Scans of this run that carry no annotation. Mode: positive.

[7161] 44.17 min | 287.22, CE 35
154.91 <17>
164.93 <9>
190.98 <15>
199.20 <42>
227.23 <28>
229.15 <6>
246.16 <11>
246.86 <30>
254.72 <44>
256.02 <5>
263.87 <5>
266.74 <15>
269.19 <100>

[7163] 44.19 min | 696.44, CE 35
396.55 <10>
545.49 <44>
551.44 <11>
640.89 <52>
656.01 <21>
679.31 <100>

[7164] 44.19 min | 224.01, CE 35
181.04 <12>
182.92 <100>
193.12 <20>
200.82 <20>
207.16 <16>

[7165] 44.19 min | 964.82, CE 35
813.34 <100>

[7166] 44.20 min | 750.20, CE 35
323.35 <50>
612.63 <88>
704.72 <100>

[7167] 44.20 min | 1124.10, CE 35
1006.44 <100>

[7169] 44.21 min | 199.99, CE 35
81.04 <2>
96.25 <6>
97.00 <3>
98.78 <3>
101.02 <2>
106.97 <2>
108.02 <2>
158.92 <100>
164.14 <6>
182.04 <5>

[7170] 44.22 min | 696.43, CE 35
265.00 <6>
397.33 <12>
519.32 <18>
573.10 <6>
600.00 <9>
635.70 <7>
661.50 <9>
679.27 <100>

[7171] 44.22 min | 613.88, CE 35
475.73 <27>
538.90 <38>
568.14 <37>
613.75 <100>

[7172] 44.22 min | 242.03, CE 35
95.29 <43>
198.22 <20>
201.09 <59>
210.22 <17>
218.81 <30>
242.01 <100>

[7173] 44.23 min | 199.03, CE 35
71.82 <21>
83.12 <57>
83.81 <21>
87.97 <9>
93.91 <21>
95.11 <23>
97.07 <18>
99.06 <13>
106.58 <13>
110.92 <36>
114.31 <7>
114.93 <8>
120.98 <10>
140.36 <16>
158.03 <100>
164.21 <16>
169.09 <9>
180.96 <34>

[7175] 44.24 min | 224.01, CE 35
179.87 <9>
182.85 <100>
188.11 <4>
205.66 <8>
207.18 <33>

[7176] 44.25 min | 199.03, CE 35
81.14 <36>
83.06 <26>
97.07 <31>
98.20 <9>
106.82 <13>
127.97 <31>
129.34 <23>
153.16 <15>
157.08 <62>
157.92 <100>
177.73 <40>

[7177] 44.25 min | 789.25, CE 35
695.55 <44>
750.86 <100>
753.96 <70>

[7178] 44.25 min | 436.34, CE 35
124.78 <14>
145.09 <9>
247.30 <22>
382.85 <17>
391.08 <100>

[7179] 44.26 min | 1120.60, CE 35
998.77 <100>

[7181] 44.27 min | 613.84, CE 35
206.16 <100>
281.55 <17>
322.39 <27>

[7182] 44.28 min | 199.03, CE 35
67.10 <6>
70.96 <10>
80.87 <24>
82.97 <20>
94.00 <5>
95.08 <12>
96.93 <25>
100.12 <19>
107.00 <13>
108.00 <5>
111.05 <12>
121.04 <18>
121.83 <13>
124.14 <11>
125.20 <5>
127.08 <8>
158.00 <100>
181.06 <58>

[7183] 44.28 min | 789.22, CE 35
745.16 <14>
781.43 <100>

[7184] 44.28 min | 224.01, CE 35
139.80 <18>
182.94 <44>
200.74 <100>
206.91 <75>

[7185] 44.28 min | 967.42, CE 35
344.18 <55>
858.85 <100>

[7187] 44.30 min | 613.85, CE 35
197.81 <35>
528.70 <23>
549.67 <100>
567.83 <35>
595.04 <58>

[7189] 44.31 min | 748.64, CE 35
393.20 <26>
663.25 <100>
723.01 <64>
730.30 <17>

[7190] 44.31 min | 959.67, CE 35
320.48 <62>
706.06 <100>

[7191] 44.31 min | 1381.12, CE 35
832.73 <20>
1075.41 <11>
1276.38 <100>

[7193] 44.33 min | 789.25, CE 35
228.01 <25>
264.86 <80>
496.14 <100>
603.83 <39>
651.07 <52>
665.91 <38>
698.90 <26>

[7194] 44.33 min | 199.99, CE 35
88.13 <4>
96.53 <5>
106.84 <3>
108.05 <3>
111.93 <3>
122.29 <5>
158.83 <100>
162.43 <3>
176.40 <9>

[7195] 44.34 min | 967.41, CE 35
293.61 <71>
380.88 <42>
657.16 <30>
705.34 <17>
967.32 <100>

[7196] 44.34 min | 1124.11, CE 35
647.72 <30>
836.87 <62>
1066.17 <82>
1077.34 <100>
1080.01 <22>

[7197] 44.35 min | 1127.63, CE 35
562.47 <24>
601.21 <100>
627.95 <28>
833.84 <57>

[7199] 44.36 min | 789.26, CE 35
603.62 <100>
767.95 <32>

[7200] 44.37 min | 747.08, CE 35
316.40 <39>
399.46 <57>
640.91 <100>
728.36 <25>
738.45 <88>

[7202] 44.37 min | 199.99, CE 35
80.86 <3>
83.05 <2>
85.06 <2>
91.80 <3>
96.37 <9>
121.00 <15>
125.78 <5>
143.35 <7>
154.06 <5>
158.85 <100>
169.08 <8>
170.30 <3>
176.55 <4>
182.02 <32>

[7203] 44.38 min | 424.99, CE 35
219.27 <100>
232.91 <76>
365.39 <77>
384.00 <27>
406.96 <36>

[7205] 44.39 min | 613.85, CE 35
347.51 <100>

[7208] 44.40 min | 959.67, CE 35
730.25 <95>
934.02 <100>

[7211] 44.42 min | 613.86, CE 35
266.01 <100>
466.90 <19>
495.73 <7>
525.56 <20>
567.22 <14>

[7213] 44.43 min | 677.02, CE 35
405.81 <82>
588.18 <84>
595.17 <88>
631.92 <53>
633.05 <73>
658.63 <35>
662.51 <25>
668.09 <100>

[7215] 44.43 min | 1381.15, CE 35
588.39 <100>
1381.16 <52>

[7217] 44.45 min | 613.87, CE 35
534.93 <100>
579.20 <79>

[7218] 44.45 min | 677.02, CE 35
498.49 <10>
576.45 <38>
630.90 <100>

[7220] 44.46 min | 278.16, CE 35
142.97 <2>
149.11 <14>
156.87 <4>
167.04 <28>
173.14 <3>
180.14 <4>
191.08 <4>
200.90 <8>
204.83 <100>
216.20 <6>
232.91 <2>
238.06 <2>
243.69 <4>
261.57 <10>
262.32 <2>

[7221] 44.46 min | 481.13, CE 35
171.92 <38>
226.86 <70>
255.33 <100>
351.26 <27>
358.92 <38>
425.91 <37>
453.08 <23>

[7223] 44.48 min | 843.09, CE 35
223.52 <100>

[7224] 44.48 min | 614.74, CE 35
155.37 <80>
393.26 <100>
571.87 <75>

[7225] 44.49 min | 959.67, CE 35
250.27 <34>
475.87 <34>
914.43 <100>

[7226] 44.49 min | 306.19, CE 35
155.17 <25>
171.91 <26>
242.99 <32>
264.16 <23>
265.11 <64>
270.91 <67>
276.53 <64>
287.80 <59>
289.24 <100>

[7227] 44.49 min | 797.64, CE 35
716.94 <25>
739.03 <4>
748.71 <100>
766.89 <28>
769.29 <6>

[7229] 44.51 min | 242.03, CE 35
200.92 <100>

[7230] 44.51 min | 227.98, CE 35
181.97 <5>
186.82 <100>
209.15 <2>
210.14 <8>

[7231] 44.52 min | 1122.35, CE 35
666.15 <44>
765.92 <38>
777.92 <25>
790.04 <18>
878.28 <100>
890.24 <55>
970.19 <19>

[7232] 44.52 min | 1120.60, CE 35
475.25 <14>
1010.66 <16>
1043.00 <100>
1089.22 <33>

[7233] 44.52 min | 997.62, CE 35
747.41 <100>

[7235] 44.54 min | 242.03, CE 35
164.14 <17>
200.88 <100>
215.11 <8>
223.24 <8>

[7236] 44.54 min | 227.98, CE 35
81.09 <3>
84.76 <3>
186.84 <100>
200.16 <3>
209.09 <3>
211.06 <3>

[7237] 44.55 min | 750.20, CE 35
734.89 <100>

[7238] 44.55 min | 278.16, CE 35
143.17 <40>
204.11 <96>
214.69 <15>
233.33 <35>
241.09 <100>
241.69 <49>
242.71 <95>

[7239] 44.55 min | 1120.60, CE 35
937.28 <21>
972.04 <23>
990.50 <100>

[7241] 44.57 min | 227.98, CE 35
186.92 <100>
193.16 <4>

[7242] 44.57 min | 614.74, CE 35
376.62 <38>
459.32 <100>
559.24 <15>
560.08 <17>
605.08 <14>

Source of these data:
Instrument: LTQ-FT (Thermo Fisher Scientific)
Sample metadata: a blank or control run
Data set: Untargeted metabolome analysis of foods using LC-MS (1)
